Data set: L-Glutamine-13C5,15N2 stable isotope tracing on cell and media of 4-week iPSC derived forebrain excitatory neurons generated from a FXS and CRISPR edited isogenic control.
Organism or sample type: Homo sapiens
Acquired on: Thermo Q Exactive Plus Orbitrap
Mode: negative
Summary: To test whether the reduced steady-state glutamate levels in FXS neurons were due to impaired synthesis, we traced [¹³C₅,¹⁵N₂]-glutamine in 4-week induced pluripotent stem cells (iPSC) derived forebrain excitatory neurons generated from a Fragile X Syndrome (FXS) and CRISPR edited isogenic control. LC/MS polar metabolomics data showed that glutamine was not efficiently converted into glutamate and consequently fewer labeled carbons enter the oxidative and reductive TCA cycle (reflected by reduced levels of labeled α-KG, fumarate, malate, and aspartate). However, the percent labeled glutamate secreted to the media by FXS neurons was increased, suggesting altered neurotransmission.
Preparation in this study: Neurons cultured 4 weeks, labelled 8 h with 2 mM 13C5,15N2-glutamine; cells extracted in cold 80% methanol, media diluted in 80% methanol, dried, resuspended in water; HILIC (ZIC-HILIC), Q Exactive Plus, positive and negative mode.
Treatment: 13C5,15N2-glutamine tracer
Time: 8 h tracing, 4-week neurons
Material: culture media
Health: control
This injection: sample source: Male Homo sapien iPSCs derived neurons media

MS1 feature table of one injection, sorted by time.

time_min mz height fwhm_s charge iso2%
2.02 643.435 1.4e5 16 1 -
2.02 167.037 1.3e5 13 - -
2.02 868.573 1.3e5 16 - -
2.02 380.154 1.3e5 11 1 -
2.02 726.546 1.2e5 29 - -
2.02 239.165 1.1e5 9 - -
2.02 398.165 8.7e4 9 - -
2.02 225.025 7.9e4 12 - -
2.02 279.233 7.5e4 21 - -
2.02 739.513 7.5e4 6 - -
2.03 225.186 1.5e5 9 - -
2.03 336.328 1.3e5 13 1 -
2.03 283.192 1.2e5 11 - -
2.03 295.155 8.3e4 16 - -
2.03 307.192 8.3e4 10 - -
2.03 311.223 7.5e4 13 1 -
2.05 213.186 6.1e5 13 1 -
2.05 794.553 5.6e5 24 1 -
2.05 197.154 3.9e5 14 - -
2.05 846.588 3.4e5 24 - -
2.05 283.155 3.3e5 11 1 -
2.05 318.117 3.2e5 9 1 -
2.05 253.217 2.9e5 27 1 -
2.05 844.572 2.6e5 21 1 -
2.05 716.525 2.2e5 27 1 -
2.05 816.541 2.2e5 17 1 -
2.05 870.588 1.9e5 21 1 -
2.05 255.197 1.6e5 9 - -
2.05 249.186 1.2e5 9 - -
2.05 872.603 1.1e5 26 - -
2.05 699.496 1.1e5 24 - -
2.05 241.181 9.4e4 14 - -
2.05 211.170 8.9e4 7 - -
2.05 313.239 8.7e4 14 - -
2.05 645.451 3.4e5 20 1 -
2.05 673.482 3.0e5 24 1 20
2.05 697.481 8.2e4 23 - -
2.05 285.134 7.5e4 21 - -
2.07 821.576 6.1e5 24 - -
2.07 752.561 3.3e5 30 - -
2.07 233.155 2.6e5 11 1 -
2.07 195.138 2.4e5 16 - -
2.07 251.166 2.1e5 11 - -
2.07 336.128 1.5e5 9 1 -
2.07 778.578 1.4e5 31 1 -
2.07 289.112 1.2e5 7 - -
2.07 299.027 1.1e5 10 - -
2.07 97.028 9.6e4 59 - -
2.07 698.514 8.9e4 23 - -
2.07 788.510 8.6e4 9 - -
2.07 208.142 8.4e4 7 - -
2.07 353.049 8.1e4 9 - -
2.08 265.108 3.8e5 10 - -
2.08 221.154 2.8e5 29 - -
2.08 251.129 2.0e5 13 - -
2.08 647.466 1.0e5 27 - -
2.08 263.129 7.2e4 11 - -
2.10 185.154 7.3e5 13 - -
2.10 237.150 6.7e5 10 1 -
2.10 199.133 3.6e5 20 - -
2.10 167.143 1.6e5 11 - -
2.10 281.140 1.5e5 10 - -
2.10 385.166 1.5e5 10 - -
2.10 847.592 1.4e5 26 - -
2.10 365.118 1.2e5 7 - -
2.10 236.142 1.2e5 7 - -
2.10 255.124 1.0e5 13 - -
2.10 283.138 9.9e4 13 - -
2.10 313.166 9.9e4 26 - -
2.10 285.207 9.2e4 13 - -
2.10 233.118 8.8e4 7 - -
2.10 227.165 8.6e4 20 - -
2.10 401.161 1.5e5 9 1 -
2.10 619.435 7.1e4 23 - -
2.12 209.154 7.1e5 11 - -
2.12 111.055 6.7e5 10 - -
2.12 108.019 6.4e5 6 - -
2.12 207.139 5.2e5 14 - -
2.12 114.018 5.2e5 24 - -
2.12 135.030 3.7e5 7 - -
2.12 100.039 3.2e5 204 - -
2.12 117.019 3.2e5 7 - -
2.12 147.030 2.5e5 6 - -
2.12 183.138 2.2e5 19 - -
2.12 135.019 2.0e5 7 - -
2.12 104.024 2.0e5 6 - -
2.12 143.035 2.0e5 6 - -
2.12 158.035 1.9e5 19 - -
2.12 188.094 1.9e5 6 - -
2.12 236.078 1.9e5 9 - -
2.12 115.014 1.8e5 4 - -
2.12 179.057 1.6e5 6 - -
2.12 79.029 1.5e5 7 - -
2.12 162.030 1.5e5 9 - -
2.12 92.032 1.4e5 14 - -
2.12 188.111 1.4e5 9 - -
2.12 149.035 1.4e5 7 - -
2.12 148.062 1.4e5 17 - -
2.12 154.062 1.4e5 16 - -
2.12 116.034 1.4e5 7 - -
2.12 125.071 1.3e5 7 - -
2.12 153.030 1.3e5 9 - -
2.12 94.040 1.2e5 10 - -
2.12 190.062 1.0e5 6 - -
2.12 108.044 8.7e4 17 - -
2.12 100.998 7.8e4 6 - -
2.12 234.100 7.1e4 3 - -
2.12 672.470 1.5e5 20 - -
2.12 370.170 1.1e5 10 1 -
2.14 161.060 4.1e5 24 - -
2.14 417.156 3.0e5 10 1 -
2.14 169.123 2.4e5 20 - -
2.14 469.133 2.4e5 9 1 -
2.14 267.160 2.1e5 11 1 -
2.14 223.134 1.9e5 19 - -
2.14 225.149 1.9e5 16 - -
2.14 169.051 1.9e5 6 - -
2.14 219.102 1.7e5 13 - -
2.14 181.054 1.6e5 9 - -
2.14 199.073 1.5e5 19 - -
2.14 205.073 1.4e5 6 - -
2.14 180.077 1.2e5 10 - -
2.14 172.070 1.2e5 6 - -
2.14 500.279 1.1e5 10 - -
2.14 791.593 1.1e5 21 - -
2.14 273.135 1.1e5 24 - -
2.14 257.139 9.1e4 27 - -
2.14 255.160 7.9e4 15 - -
2.14 154.086 7.7e4 9 - -
2.15 235.134 2.1e5 15 - -
2.15 616.472 1.3e5 23 1 -
2.17 237.113 2.6e5 10 1 -
2.17 97.065 8.6e4 9 - -
2.17 215.010 7.3e4 6 - -
2.17 227.092 1.6e5 23 - -
2.19 155.107 6.3e5 14 - -
2.19 763.562 2.7e5 20 1 -
2.19 221.081 2.4e5 7 - -
2.19 213.149 2.3e5 16 - -
2.19 667.191 1.2e5 7 - -
2.19 71.012 1.1e5 37 - -
2.19 229.144 9.8e4 23 - -
2.19 796.557 9.3e4 14 - -
2.21 117.033 1.9e5 11 - -
2.21 848.602 1.5e5 24 - -
2.21 171.059 1.2e5 7 - -
2.21 165.091 1.1e5 20 - -
2.21 744.555 1.0e5 29 - -
2.21 209.082 9.8e4 14 - -
2.24 193.086 2.4e5 20 - -
2.24 117.019 2.1e5 6 - -
2.24 177.055 1.9e5 21 - -
2.24 556.326 1.6e5 10 - -
2.24 241.144 1.2e5 23 - -
2.24 158.054 1.1e5 10 - -
2.24 176.057 1.1e5 10 - -
2.24 93.045 1.0e5 11 - -
2.24 218.068 9.7e4 10 - -
2.24 251.111 9.5e4 11 - -
2.24 149.054 9.4e4 10 - -
2.24 141.030 8.9e4 11 - -
2.24 443.171 8.7e4 10 1 -
2.24 114.037 8.6e4 6 - -
2.24 108.032 8.4e4 10 - -
2.24 155.045 8.2e4 14 - -
2.24 72.008 7.7e4 10 - -
2.24 217.073 7.3e4 6 - -
2.24 338.144 7.1e4 10 1 -
2.26 119.049 2.8e5 23 - -
2.26 99.044 1.8e5 30 - -
2.26 227.129 1.5e5 23 - -
2.26 211.097 8.6e4 19 - -
2.26 192.102 8.4e4 6 - -
2.27 554.310 7.2e4 9 1 -
2.29 115.029 1.1e5 10 - -
2.29 111.044 9.8e4 24 - -
2.29 167.107 9.2e4 19 - -
2.29 149.082 8.2e4 10 - -
2.29 223.097 7.2e4 9 - -
2.31 76.003 3.7e5 11 - -
2.31 147.084 2.0e5 17 - -
2.31 100.998 1.8e5 9 - -
2.31 118.004 1.5e5 9 - -
2.31 97.003 1.4e5 9 - -
2.31 79.029 1.1e5 10 - -
2.31 225.007 1.1e5 11 - -
2.31 201.089 1.0e5 10 - -
2.31 136.014 1.0e5 10 - -
2.31 106.043 9.9e4 7 - -
2.31 125.071 9.8e4 11 - -
2.31 172.051 9.6e4 10 - -
2.31 72.992 9.5e4 6 - -
2.31 126.019 9.1e4 13 - -
2.31 779.582 8.0e4 6 1 -
2.31 214.109 7.5e4 6 - -
2.33 267.124 8.1e4 24 - -
2.36 117.019 1.8e5 6 - -
2.36 415.140 1.6e5 7 1 -
2.36 143.035 1.1e5 13 - -
2.36 212.057 9.4e4 9 - -
